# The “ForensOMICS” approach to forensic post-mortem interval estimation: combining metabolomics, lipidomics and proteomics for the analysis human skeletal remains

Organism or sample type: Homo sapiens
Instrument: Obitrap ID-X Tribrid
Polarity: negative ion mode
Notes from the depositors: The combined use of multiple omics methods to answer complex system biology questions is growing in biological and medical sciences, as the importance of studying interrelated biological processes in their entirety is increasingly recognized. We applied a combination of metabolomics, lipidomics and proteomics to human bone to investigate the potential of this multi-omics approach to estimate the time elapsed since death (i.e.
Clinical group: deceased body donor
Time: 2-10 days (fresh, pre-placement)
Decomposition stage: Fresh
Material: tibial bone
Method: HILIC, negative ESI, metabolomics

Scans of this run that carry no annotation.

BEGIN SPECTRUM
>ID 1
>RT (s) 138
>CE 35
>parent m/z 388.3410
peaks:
(89.0237 100) | (281.8988 30) | (325.9019 33) | (352.1477 38)
(357.2992 32)
END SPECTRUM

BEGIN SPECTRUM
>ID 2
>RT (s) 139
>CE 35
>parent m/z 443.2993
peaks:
(69.0340 99) | (93.1184 33) | (102.9563 34) | (113.0236 100)
(208.8893 33) | (219.0460 35) | (220.9852 28) | (334.6675 32)
(384.9906 34) | (395.8878 35) | (441.5297 35)
END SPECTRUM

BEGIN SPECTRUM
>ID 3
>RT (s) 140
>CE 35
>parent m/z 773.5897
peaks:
(100.9329 68) | (158.9747 45) | (244.0828 36) | (327.2309 82)
(414.0704 43) | (462.2827 50) | (592.9341 38) | (595.3846 100)
(624.6295 36) | (639.3771 40) | (688.1377 37) | (727.4352 51)
(737.8259 41) | (767.1815 38)
END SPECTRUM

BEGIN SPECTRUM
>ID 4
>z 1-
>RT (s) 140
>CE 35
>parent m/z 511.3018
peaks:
(88.0402 10) | (146.1175 10) | (152.9950 12) | (178.0389 10)
(211.2161 12) | (212.9493 9) | (227.0312 10) | (283.2628 97)
(315.0614 18) | (333.0716 99) | (382.8557 10) | (465.1682 84)
(484.7539 10) | (511.3025 100)
END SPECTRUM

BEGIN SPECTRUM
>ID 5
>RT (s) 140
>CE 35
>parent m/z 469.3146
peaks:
(69.0340 54) | (112.9850 64) | (113.0238 100) | (180.9114 18)
(180.9716 15) | (248.8983 24) | (248.9579 15) | (281.2471 18)
(333.0717 58) | (354.1746 14) | (390.9255 15) | (401.4538 16)
(423.1208 28) | (469.3142 32)
END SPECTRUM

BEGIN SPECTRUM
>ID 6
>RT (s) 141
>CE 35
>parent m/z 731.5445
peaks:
(83.0912 30) | (134.9874 66) | (188.0861 27) | (327.2340 49)
(382.4183 30) | (462.2882 43) | (463.2889 62) | (472.8275 27)
(552.3356 37) | (553.3366 60) | (595.3925 29) | (609.3832 30)
(685.4379 100) | (705.8755 31)
END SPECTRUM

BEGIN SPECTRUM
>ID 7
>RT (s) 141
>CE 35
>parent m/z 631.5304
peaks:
(130.0586 22) | (189.2110 25) | (210.9300 24) | (253.9873 25)
(299.2578 100) | (348.1363 27) | (376.4054 24) | (382.7903 24)
(391.9924 23) | (422.4924 24) | (520.5630 27)
END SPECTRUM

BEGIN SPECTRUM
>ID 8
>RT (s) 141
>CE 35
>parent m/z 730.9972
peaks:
(97.9200 19) | (98.9791 18) | (100.9335 30) | (102.0395 20)
(134.9874 58) | (153.1635 20) | (187.2049 23) | (351.8535 20)
(437.2363 21) | (439.2000 23) | (462.2881 74) | (552.3388 76)
(594.3835 50) | (684.4359 100)
END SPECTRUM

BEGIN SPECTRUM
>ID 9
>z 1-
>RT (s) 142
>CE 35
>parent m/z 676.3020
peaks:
(111.0070 7) | (112.9849 100) | (133.0487 7) | (152.0371 7)
(180.9720 16) | (238.1337 7) | (244.8872 7) | (470.5716 8)
(646.9261 8)
END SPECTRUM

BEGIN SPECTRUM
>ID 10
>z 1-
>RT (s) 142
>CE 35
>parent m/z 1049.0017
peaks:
(107.0754 11) | (252.9727 16) | (260.9320 19) | (525.2466 21)
(655.3736 19) | (816.0588 20) | (1049.0051 100)
END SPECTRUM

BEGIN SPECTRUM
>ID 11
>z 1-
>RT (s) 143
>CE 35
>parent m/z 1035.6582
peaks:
(100.0663 4) | (101.8553 4) | (166.2014 5) | (216.9769 6)
(218.9843 6) | (224.0679 9) | (255.2314 85) | (278.9180 6)
(470.8021 6) | (480.3073 100) | (540.3293 25) | (629.2037 8)
(730.0588 8) | (782.0905 6)
END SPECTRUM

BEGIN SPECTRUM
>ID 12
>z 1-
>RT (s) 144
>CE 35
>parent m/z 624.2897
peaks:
(94.0496 13) | (115.0542 13) | (128.9588 92) | (139.9214 16)
(255.2316 89) | (404.9221 15) | (408.2888 15) | (480.3078 100)
END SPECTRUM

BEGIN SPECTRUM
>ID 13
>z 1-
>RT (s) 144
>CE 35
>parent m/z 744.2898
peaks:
(112.9848 100) | (121.1473 4) | (123.1411 7) | (136.0070 5)
(142.8352 5) | (143.1839 6) | (148.8609 6) | (180.9720 12)
(248.9591 25) | (280.2687 6) | (286.7888 7) | (326.1256 8)
(355.9822 7) | (727.1082 8)
END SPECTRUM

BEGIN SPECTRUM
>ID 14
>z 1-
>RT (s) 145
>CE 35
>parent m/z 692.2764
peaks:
(80.9905 10) | (82.0389 11) | (112.9848 100) | (211.2624 12)
(232.9804 12) | (255.2311 20) | (274.1769 12) | (325.1914 13)
(521.4560 12) | (536.3187 14) | (646.5311 20)
END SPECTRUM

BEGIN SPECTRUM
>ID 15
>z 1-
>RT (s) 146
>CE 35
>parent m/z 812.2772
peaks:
(103.9191 14) | (109.9163 14) | (112.9848 100) | (140.9828 17)
(180.9111 20) | (180.9721 37) | (248.8988 29) | (248.9589 63)
(294.3169 23) | (304.1080 23) | (520.0712 22) | (608.2480 25)
(663.4408 26) | (712.3572 31)
END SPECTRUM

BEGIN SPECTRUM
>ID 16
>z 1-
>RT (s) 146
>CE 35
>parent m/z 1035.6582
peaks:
(149.0783 5) | (179.2193 5) | (253.2714 5) | (255.2314 70)
(316.6950 5) | (317.2093 5) | (350.0709 6) | (359.4435 6)
(480.3074 100) | (518.4252 5) | (519.3462 5) | (540.3284 18)
(714.8504 8) | (872.0325 6)
END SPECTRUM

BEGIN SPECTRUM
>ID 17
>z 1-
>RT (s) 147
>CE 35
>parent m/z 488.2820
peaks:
(84.0085 4) | (102.0941 3) | (149.0989 3) | (233.9951 3)
(240.8015 3) | (259.2414 5) | (303.2314 100)
END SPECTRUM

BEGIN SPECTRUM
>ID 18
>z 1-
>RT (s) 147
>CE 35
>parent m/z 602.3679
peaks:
(104.9777 6) | (133.9031 5) | (213.2367 5) | (259.2418 7)
(279.9449 6) | (303.2312 100) | (365.7449 6) | (548.6823 7)
END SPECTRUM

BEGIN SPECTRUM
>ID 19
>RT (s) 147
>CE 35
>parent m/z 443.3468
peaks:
(69.9735 68) | (72.9213 74) | (87.8969 69) | (93.0339 90)
(105.1182 66) | (106.9450 68) | (123.9481 100) | (153.9244 68)
(189.7987 86) | (232.0536 65) | (252.2610 67)
END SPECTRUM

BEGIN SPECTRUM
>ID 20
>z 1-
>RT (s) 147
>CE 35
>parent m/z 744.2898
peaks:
(109.9004 10) | (112.9848 100) | (156.0124 11) | (180.9725 12)
(234.9701 15) | (242.9660 15) | (248.7176 15) | (248.8981 20)
(248.9590 23) | (347.1074 15) | (385.9475 19) | (481.3121 17)
(558.5771 16) | (663.8782 16)
END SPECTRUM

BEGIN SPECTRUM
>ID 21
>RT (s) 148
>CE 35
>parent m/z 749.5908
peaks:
(154.0784 2) | (205.9616 3) | (259.2413 5) | (303.2309 100)
END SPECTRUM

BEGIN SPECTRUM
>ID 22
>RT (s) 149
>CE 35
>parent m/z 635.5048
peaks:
(112.9849 12) | (259.2411 6) | (303.2313 100) | (303.2518 3)
END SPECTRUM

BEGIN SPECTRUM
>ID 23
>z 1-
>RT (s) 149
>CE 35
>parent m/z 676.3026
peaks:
(96.9596 18) | (112.9849 100) | (180.9724 17) | (328.1507 9)
(342.8927 8) | (423.0244 9)
END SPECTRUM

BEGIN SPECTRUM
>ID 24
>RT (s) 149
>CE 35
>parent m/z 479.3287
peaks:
(78.9585 11) | (87.0081 19) | (110.0412 3) | (123.0808 5)
(140.0109 2) | (171.1561 3) | (196.0373 4) | (281.2472 20)
(282.2505 56) | (283.2622 7) | (362.2590 3) | (435.3461 8)
(435.3971 3) | (479.3289 100)
END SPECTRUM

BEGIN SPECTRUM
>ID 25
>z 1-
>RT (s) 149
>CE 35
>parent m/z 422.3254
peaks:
(65.0622 18) | (74.9681 19) | (82.9811 22) | (89.0238 29)
(94.0489 21) | (97.9016 18) | (116.9832 17) | (225.9986 23)
(244.0089 100) | (301.0811 18) | (376.1055 59) | (387.3542 19)
END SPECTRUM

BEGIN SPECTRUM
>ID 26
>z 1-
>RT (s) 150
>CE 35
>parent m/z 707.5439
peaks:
(123.0880 7) | (136.1800 7) | (183.9135 7) | (235.0870 7)
(282.9430 7) | (303.2331 100)
END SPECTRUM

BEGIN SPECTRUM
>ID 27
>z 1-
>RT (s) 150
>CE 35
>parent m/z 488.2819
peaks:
(72.0840 5) | (185.0130 6) | (245.2661 5) | (303.2312 100)
(357.3524 6)
END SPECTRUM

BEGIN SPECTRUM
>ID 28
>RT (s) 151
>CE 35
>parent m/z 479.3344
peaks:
(78.9584 9) | (87.0082 40) | (123.0809 4) | (167.9852 4)
(205.1579 4) | (281.2473 31) | (282.2505 100) | (435.3465 6)
(479.3298 89)
END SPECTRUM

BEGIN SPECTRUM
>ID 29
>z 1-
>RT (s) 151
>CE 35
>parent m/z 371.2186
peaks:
(99.8953 16) | (135.1200 14) | (136.8888 15) | (300.1655 16)
(303.2314 100) | (312.7509 16) | (371.2185 47)
END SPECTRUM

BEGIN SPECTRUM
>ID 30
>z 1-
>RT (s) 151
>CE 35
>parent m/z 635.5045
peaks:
(79.8843 5) | (95.9215 6) | (112.9849 21) | (205.7846 5)
(303.2311 100) | (382.9511 5) | (428.2576 6) | (450.1042 5)
(483.0106 5) | (531.5336 5) | (534.1777 5) | (613.9344 5)
END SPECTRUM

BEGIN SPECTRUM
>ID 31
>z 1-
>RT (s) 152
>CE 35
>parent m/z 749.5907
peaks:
(92.1172 4) | (107.8685 6) | (134.0784 6) | (147.0258 6)
(181.8401 8) | (303.2312 100) | (308.3507 8) | (319.3438 7)
(373.7416 8) | (723.1780 9)
END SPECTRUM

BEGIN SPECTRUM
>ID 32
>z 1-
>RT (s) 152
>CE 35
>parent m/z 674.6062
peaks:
(175.1423 14) | (271.3126 13) | (273.1737 12) | (303.2311 100)
(330.8764 13) | (353.1890 14) | (401.0777 13) | (552.0253 13)
(575.5558 13)
END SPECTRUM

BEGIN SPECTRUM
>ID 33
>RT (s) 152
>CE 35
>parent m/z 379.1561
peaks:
(83.0829 7) | (99.9252 33) | (100.9331 14) | (116.9278 59)
(145.0766 7) | (146.9604 34) | (174.9550 100) | (242.9421 15)
(379.1563 95)
END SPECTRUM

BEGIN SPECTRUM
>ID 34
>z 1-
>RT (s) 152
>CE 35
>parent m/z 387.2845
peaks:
(80.9872 38) | (105.0611 38) | (143.9750 34) | (203.8891 33)
(341.3038 100) | (371.9797 36)
END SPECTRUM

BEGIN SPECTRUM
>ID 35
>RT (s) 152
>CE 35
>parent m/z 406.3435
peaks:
(78.0183 34) | (80.9646 100) | (81.9696 38) | (92.9184 35)
(110.9492 33) | (214.9740 38) | (265.0012 40) | (280.7238 41)
(332.2687 76) | (341.8690 41)
END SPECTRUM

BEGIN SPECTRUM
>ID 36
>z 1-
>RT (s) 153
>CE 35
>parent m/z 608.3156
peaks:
(112.9848 100) | (125.1377 32) | (187.8530 29) | (207.2614 26)
(287.7712 33) | (314.6588 26) | (340.3405 27) | (372.2427 29)
(464.3146 33) | (562.2325 31)
END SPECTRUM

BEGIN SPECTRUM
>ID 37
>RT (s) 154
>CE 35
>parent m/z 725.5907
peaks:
(83.0742 5) | (101.9705 6) | (124.0715 5) | (169.1075 7)
(186.9120 6) | (279.2334 100) | (293.2128 17) | (295.2273 10)
(368.3952 6) | (415.6971 6) | (456.2746 7) | (474.0669 6)
(491.4770 6) | (636.2925 6)
END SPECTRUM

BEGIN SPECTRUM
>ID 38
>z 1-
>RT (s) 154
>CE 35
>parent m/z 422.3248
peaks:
(74.0748 11) | (89.0240 12) | (120.1187 10) | (133.0108 10)
(138.9514 17) | (188.0522 10) | (206.8532 10) | (225.9981 22)
(244.0088 100) | (376.1051 34)
END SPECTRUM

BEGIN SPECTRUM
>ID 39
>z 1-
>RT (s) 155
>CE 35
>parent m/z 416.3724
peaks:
(84.0085 93) | (88.9572 40) | (115.0449 32) | (128.0137 41)
(216.1753 38) | (223.9957 36) | (251.0111 37) | (353.9062 37)
(370.2951 100) | (378.8291 31)
END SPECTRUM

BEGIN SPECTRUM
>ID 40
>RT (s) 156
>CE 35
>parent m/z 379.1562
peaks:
(99.9252 20) | (100.9330 7) | (110.8729 3) | (115.9200 7)
(116.9278 47) | (146.9602 16) | (174.9550 41) | (217.1410 3)
(237.9479 3) | (242.9422 8) | (270.2073 4) | (307.2930 3)
(361.1448 4) | (379.1564 100)
END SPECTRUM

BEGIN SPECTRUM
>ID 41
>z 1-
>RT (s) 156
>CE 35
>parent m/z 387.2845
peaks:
(79.0180 90) | (81.0460 86) | (90.9908 77) | (192.2286 99)
(375.8755 100)
END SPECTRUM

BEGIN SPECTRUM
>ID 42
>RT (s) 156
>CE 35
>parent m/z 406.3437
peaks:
(66.9398 28) | (70.0245 35) | (84.8682 31) | (174.2101 34)
(228.2369 32) | (228.8175 35) | (283.7142 35) | (332.2675 100)
(341.8119 37)
END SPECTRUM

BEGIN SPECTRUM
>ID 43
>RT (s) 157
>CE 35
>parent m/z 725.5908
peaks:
(96.1041 6) | (126.0745 7) | (237.1378 7) | (249.7520 7)
(263.9572 6) | (279.2333 100) | (279.7529 6) | (287.1047 7)
(293.2128 27) | (295.2263 8) | (309.2065 12) | (394.2609 7)
(485.2331 7) | (509.7460 6)
END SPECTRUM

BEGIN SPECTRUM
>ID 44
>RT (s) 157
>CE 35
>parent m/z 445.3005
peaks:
(66.9329 9) | (68.9952 47) | (84.0681 10) | (90.9829 9)
(112.9849 100) | (126.0432 9) | (137.9492 11) | (203.9422 9)
(225.7871 11) | (255.2311 29) | (343.6983 9) | (388.8135 10)
END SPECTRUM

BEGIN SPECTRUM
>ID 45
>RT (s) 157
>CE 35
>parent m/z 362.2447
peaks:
(61.5862 10) | (61.9878 23) | (64.4381 9) | (67.2366 10)
(82.6518 10) | (83.8487 9) | (108.8546 10) | (110.3163 10)
(145.6206 10) | (173.3777 9) | (173.4034 100)
END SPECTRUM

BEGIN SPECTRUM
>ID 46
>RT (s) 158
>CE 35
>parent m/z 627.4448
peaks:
(88.8773 74) | (95.0485 81) | (122.1399 75) | (180.1899 71)
(225.7371 79) | (330.0429 91) | (331.9033 78) | (403.7551 100)
(436.7555 76) | (449.1615 79) | (564.4528 75)
END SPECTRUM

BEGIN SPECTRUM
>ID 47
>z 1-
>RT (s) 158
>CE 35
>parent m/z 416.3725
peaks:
(66.5905 15) | (75.1237 14) | (80.5590 18) | (84.0085 58)
(103.7970 17) | (123.2375 20) | (123.4947 16) | (134.9865 18)
(147.6974 14) | (152.2717 15) | (173.4004 54) | (173.4098 94)
(184.3258 16) | (370.2948 100)
END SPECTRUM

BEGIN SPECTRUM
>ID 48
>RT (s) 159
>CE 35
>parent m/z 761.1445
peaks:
(103.8773 58) | (258.7821 90) | (262.8564 85) | (279.9491 84)
(393.3357 100) | (641.3724 92)
END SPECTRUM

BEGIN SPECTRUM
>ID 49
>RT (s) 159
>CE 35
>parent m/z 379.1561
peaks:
(63.9388 9) | (81.8984 9) | (99.9250 14) | (100.9330 12)
(111.8533 8) | (116.9277 36) | (146.9603 37) | (174.9550 100)
(315.1075 10) | (379.1563 62)
END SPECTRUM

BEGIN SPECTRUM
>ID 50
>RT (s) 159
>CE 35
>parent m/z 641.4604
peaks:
(81.9835 13) | (100.9331 20) | (109.9532 16) | (118.9517 13)
(125.0964 63) | (159.1016 38) | (187.0967 26) | (255.2315 41)
(342.9369 17) | (463.2718 100) | (499.3654 17) | (505.3183 69)
(595.3691 58) | (641.4611 76)
END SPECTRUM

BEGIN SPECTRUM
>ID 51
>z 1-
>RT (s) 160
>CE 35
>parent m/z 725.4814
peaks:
(190.7996 20) | (199.2039 23) | (204.1529 25) | (293.2128 100)
(295.2277 41) | (307.2854 23) | (364.2844 21)
END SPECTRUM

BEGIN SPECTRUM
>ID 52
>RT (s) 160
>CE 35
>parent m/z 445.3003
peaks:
(68.9952 36) | (98.8725 5) | (112.9849 100) | (218.0183 5)
(307.2704 6) | (319.1949 6) | (380.9766 8)
END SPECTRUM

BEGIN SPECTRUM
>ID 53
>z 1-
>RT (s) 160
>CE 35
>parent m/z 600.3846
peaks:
(76.0145 5) | (78.9585 9) | (148.8510 4) | (168.0422 8)
(451.2820 8) | (508.3242 5) | (540.3649 100) | (554.3695 8)
END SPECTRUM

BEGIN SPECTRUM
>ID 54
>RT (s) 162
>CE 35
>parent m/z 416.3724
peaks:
(73.9996 27) | (75.0581 26) | (84.0084 100) | (234.8312 37)
(255.2338 37) | (266.0647 33) | (359.7728 37) | (370.2948 54)
(370.3820 35)
END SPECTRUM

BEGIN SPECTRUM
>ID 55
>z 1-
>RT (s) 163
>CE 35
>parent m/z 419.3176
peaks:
(89.0238 100) | (357.2820 31) | (375.2725 26) | (387.1173 14)
END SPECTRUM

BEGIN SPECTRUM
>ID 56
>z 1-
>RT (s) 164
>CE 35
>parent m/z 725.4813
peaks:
(158.8099 82) | (173.1116 76) | (183.9263 85) | (200.7665 72)
(280.3174 77) | (359.9027 90) | (378.9609 100) | (476.1360 85)
(550.1697 77) | (550.7533 79)
END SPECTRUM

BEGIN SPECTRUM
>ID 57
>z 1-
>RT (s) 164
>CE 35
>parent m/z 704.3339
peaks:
(112.9857 100) | (115.0758 17) | (145.9585 17) | (187.0175 19)
(500.8842 19)
END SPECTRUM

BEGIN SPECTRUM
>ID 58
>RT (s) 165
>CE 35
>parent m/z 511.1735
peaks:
(88.9069 11) | (93.0511 13) | (144.9597 11) | (180.1429 11)
(315.0611 46) | (333.0716 100) | (465.1684 61) | (480.0438 12)
END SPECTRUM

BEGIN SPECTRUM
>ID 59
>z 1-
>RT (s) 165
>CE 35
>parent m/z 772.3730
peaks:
(100.9328 21) | (112.9849 100) | (115.9199 18) | (158.9744 56)
(160.8215 16) | (180.9721 21) | (188.0979 16) | (248.9592 31)
(277.0056 17) | (462.2841 53) | (556.1437 19) | (594.3807 72)
(599.2532 19) | (726.4755 46)
END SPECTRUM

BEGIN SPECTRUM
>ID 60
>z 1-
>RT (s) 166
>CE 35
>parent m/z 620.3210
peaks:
(79.9569 6) | (90.0023 6) | (93.8940 5) | (96.9594 100)
(96.9691 13) | (111.9803 6) | (112.9850 9) | (138.8408 5)
(175.9801 6) | (386.8113 5)
END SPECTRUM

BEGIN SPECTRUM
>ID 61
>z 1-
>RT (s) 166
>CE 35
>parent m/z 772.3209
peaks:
(100.9329 21) | (112.9848 100) | (115.9198 8) | (158.9742 9)
(164.8167 9) | (165.9541 8) | (190.9286 9) | (248.9586 16)
(462.2850 27) | (511.3560 10) | (594.3818 37) | (641.3800 10)
(726.4761 28) | (727.3317 10)
END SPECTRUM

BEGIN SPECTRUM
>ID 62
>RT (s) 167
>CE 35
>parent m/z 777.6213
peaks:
(85.0354 5) | (125.9475 7) | (178.9310 10) | (248.0760 10)
(324.2002 11) | (331.2623 100) | (378.1369 11) | (717.5187 16)
END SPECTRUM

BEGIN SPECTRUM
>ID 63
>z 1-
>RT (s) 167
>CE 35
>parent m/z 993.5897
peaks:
(112.9849 14) | (129.8237 12) | (177.1176 16) | (225.9690 14)
(236.2858 15) | (395.2421 100) | (423.9227 18) | (477.0896 15)
(698.7681 16) | (866.8734 19)
END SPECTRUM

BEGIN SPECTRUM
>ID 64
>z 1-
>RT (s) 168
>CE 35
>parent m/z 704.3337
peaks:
(96.9599 4) | (98.9915 3) | (112.9857 100) | (113.0426 3)
(180.9734 13) | (283.2638 4) | (433.1747 3) | (508.3414 4)
(528.9505 3) | (538.7245 3) | (541.4260 3) | (697.5067 3)
END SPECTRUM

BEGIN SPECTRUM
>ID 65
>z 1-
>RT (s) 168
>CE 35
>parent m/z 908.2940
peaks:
(112.9850 100) | (116.8715 33) | (122.0296 34) | (217.2715 45)
(240.8151 43) | (248.8983 69) | (248.9592 55) | (634.9387 51)
(761.1177 59) | (848.1012 52)
END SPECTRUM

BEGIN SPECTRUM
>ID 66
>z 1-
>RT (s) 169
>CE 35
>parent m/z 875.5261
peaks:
(108.9150 9) | (115.8716 9) | (136.8244 11) | (267.0362 13)
(273.1588 12) | (275.3052 13) | (278.6976 14) | (281.2492 14)
(390.1697 15) | (457.7382 16) | (477.8380 18) | (499.2046 14)
(770.3167 14) | (875.5256 100)
END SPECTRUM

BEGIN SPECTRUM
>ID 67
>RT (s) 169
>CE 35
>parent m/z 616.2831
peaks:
(281.2476 2) | (283.2628 19) | (375.2376 17) | (462.2847 13)
(480.2962 100) | (548.2955 5) | (552.3336 5) | (554.3136 5)
(570.3449 58)
END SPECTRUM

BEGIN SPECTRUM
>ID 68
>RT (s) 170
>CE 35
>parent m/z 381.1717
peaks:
(67.0267 2) | (84.9380 4) | (99.9250 16) | (100.9329 10)
(115.9199 5) | (116.9277 39) | (168.9028 2) | (260.8727 4)
(269.0070 2) | (283.9517 2) | (337.1813 4) | (369.1724 3)
(377.2419 2) | (381.1720 100)
END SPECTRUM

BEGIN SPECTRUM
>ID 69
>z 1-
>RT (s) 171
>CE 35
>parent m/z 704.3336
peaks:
(112.9857 100) | (117.8844 4) | (123.1405 5) | (130.9146 4)
(133.0245 4) | (174.0945 5) | (180.9732 17) | (215.7853 4)
(227.7652 4) | (283.2631 7) | (366.2069 4) | (443.2401 5)
(638.9286 5) | (681.2488 4)
END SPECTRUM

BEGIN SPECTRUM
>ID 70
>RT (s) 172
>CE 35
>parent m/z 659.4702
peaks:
(136.8336 2) | (227.2005 6) | (361.8716 2) | (375.2375 10)
(376.2393 11) | (402.3829 2) | (462.2844 5) | (463.2870 10)
(480.2947 31) | (481.2971 100) | (547.2043 3) | (595.3885 4)
(613.3931 86)
END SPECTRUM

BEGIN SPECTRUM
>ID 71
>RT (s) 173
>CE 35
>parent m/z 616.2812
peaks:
(281.2471 7) | (282.2502 8) | (283.2627 20) | (375.2373 15)
(462.2840 12) | (480.2962 100) | (480.3439 2) | (548.2950 5)
(552.3334 3) | (554.3143 6) | (570.3448 56)
END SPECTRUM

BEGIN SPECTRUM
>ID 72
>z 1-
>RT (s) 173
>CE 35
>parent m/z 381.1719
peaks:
(84.9381 6) | (99.9250 20) | (100.9328 12) | (115.9198 7)
(116.9277 57) | (260.8720 1) | (319.1714 2) | (337.1822 5)
(363.1602 1) | (369.1721 3) | (381.1718 100)
END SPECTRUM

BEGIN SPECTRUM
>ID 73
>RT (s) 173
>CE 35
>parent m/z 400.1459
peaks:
(68.0345 22) | (256.2602 25) | (392.1841 23) | (400.1457 100)
END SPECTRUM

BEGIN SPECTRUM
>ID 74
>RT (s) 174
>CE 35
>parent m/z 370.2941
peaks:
(134.9876 53) | (139.0454 52) | (158.0808 67) | (199.9478 61)
(326.0882 100) | (336.1610 57) | (349.0981 50) | (367.1128 57)
END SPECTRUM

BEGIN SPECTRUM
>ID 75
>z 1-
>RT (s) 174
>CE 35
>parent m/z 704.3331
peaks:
(110.0512 25) | (112.9856 100) | (189.9886 23) | (255.1034 24)
(260.9666 24) | (541.3796 30)
END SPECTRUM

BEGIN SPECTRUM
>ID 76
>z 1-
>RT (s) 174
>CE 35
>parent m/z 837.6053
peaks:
(125.0961 17) | (158.9741 3) | (181.1547 3) | (187.0963 8)
(261.1332 6) | (281.2469 16) | (300.9155 3) | (329.2312 11)
(420.4229 3) | (427.9887 3) | (573.3600 7) | (646.9911 3)
(831.7301 4) | (837.6052 100)
END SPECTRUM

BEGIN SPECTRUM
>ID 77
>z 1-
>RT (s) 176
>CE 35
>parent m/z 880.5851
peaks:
(101.0295 10) | (186.8847 16) | (236.7326 17) | (283.2623 18)
(329.2316 33) | (685.5375 20) | (772.3618 21) | (820.5693 100)
END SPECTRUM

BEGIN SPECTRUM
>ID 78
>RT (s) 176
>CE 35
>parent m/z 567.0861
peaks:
(78.9592 52) | (182.1761 48) | (211.2609 52) | (227.1468 48)
(280.6931 44) | (291.1469 49) | (295.3061 56) | (299.0243 100)
END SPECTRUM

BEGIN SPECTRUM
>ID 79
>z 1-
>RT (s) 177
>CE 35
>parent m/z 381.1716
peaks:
(84.9379 5) | (99.9250 9) | (100.9328 7) | (115.9199 7)
(116.9277 39) | (244.8870 5) | (337.1837 5) | (381.1719 100)
END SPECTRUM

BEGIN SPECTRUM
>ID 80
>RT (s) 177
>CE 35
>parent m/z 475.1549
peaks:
(115.9559 17) | (120.1549 17) | (154.0468 19) | (163.0482 19)
(186.9284 71) | (241.1868 19) | (254.9151 97) | (322.9033 20)
(372.4348 23) | (475.1562 100)
END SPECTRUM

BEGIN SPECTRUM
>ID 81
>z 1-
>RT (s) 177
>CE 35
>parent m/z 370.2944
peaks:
(112.9849 80) | (123.0845 100) | (129.8652 67) | (189.9324 64)
(326.0897 80) | (327.3698 70) | (334.6729 75)
END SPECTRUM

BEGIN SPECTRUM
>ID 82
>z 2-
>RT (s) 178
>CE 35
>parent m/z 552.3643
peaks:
(147.2993 6) | (147.3088 10) | (147.3194 7) | (147.3270 5)
(152.9950 4) | (173.4000 7) | (173.4096 13) | (224.0676 9)
(479.2667 4) | (492.3432 100) | (552.3669 4) | (635.9327 3)
(902.0003 3) | (979.0198 3)
END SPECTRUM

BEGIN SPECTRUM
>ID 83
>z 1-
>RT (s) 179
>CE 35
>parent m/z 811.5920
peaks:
(125.0966 41) | (140.0519 43) | (146.1732 50) | (164.0064 47)
(213.1714 50) | (278.0891 70) | (314.8109 57) | (420.3725 57)
(556.2360 74) | (571.1425 62) | (621.8585 77) | (755.5388 73)
(809.5186 75) | (811.5883 100)
END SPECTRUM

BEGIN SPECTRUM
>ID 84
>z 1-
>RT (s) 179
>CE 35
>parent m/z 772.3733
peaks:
(96.9255 13) | (100.9329 89) | (115.9198 44) | (128.0801 15)
(158.9743 96) | (181.1757 20) | (250.8837 21) | (287.9398 23)
(377.4258 24) | (462.2838 87) | (478.6670 22) | (526.3633 22)
(565.9590 23) | (594.3794 100)
END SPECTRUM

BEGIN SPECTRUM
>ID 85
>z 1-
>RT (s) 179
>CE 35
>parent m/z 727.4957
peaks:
(158.1654 54) | (204.9733 54) | (281.2487 100) | (375.7795 52)
(458.8546 58) | (462.3576 51) | (636.4697 59) | (644.3859 68)
END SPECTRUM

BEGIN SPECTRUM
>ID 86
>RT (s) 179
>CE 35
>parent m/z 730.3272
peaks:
(100.9337 69) | (112.0872 17) | (140.9828 15) | (145.1328 18)
(158.9754 53) | (162.8737 19) | (462.2878 92) | (536.1982 17)
(552.2968 16) | (552.3393 81) | (594.3858 65) | (684.4372 100)
END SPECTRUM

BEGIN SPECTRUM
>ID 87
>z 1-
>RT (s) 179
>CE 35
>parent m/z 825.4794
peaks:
(100.9328 75) | (115.9199 32) | (144.1042 23) | (158.9745 100)
(294.1481 28) | (408.2449 33) | (451.4008 36) | (462.4689 31)
(629.3271 37) | (647.3326 35) | (743.5927 37)
END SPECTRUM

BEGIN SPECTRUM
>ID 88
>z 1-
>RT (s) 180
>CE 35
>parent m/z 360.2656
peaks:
(104.0264 83) | (106.0351 79) | (110.0918 100) | (112.9597 84)
END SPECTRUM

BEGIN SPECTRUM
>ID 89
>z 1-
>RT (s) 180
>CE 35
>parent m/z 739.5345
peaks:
(87.9878 50) | (100.9601 58) | (193.1331 89) | (246.0475 91)
(321.2464 91) | (500.2173 100)
END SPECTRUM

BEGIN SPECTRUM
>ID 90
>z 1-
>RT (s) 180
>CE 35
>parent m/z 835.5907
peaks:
(125.0958 34) | (187.1926 36) | (207.0929 39) | (216.8071 44)
(237.2495 34) | (264.1135 37) | (303.0851 45) | (362.1510 44)
(429.3489 46) | (562.4547 39) | (580.7894 42) | (699.5549 61)
(800.9549 47) | (835.5866 100)
END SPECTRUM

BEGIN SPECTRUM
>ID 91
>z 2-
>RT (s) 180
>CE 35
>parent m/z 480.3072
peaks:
(161.9391 8) | (173.4079 55) | (202.9010 8) | (220.3823 9)
(224.9308 8) | (277.9139 9) | (283.2627 100) | (306.6439 8)
(367.4892 10) | (425.8139 10) | (480.3093 68) | (708.2919 9)
(755.6967 9) | (874.2045 9)
END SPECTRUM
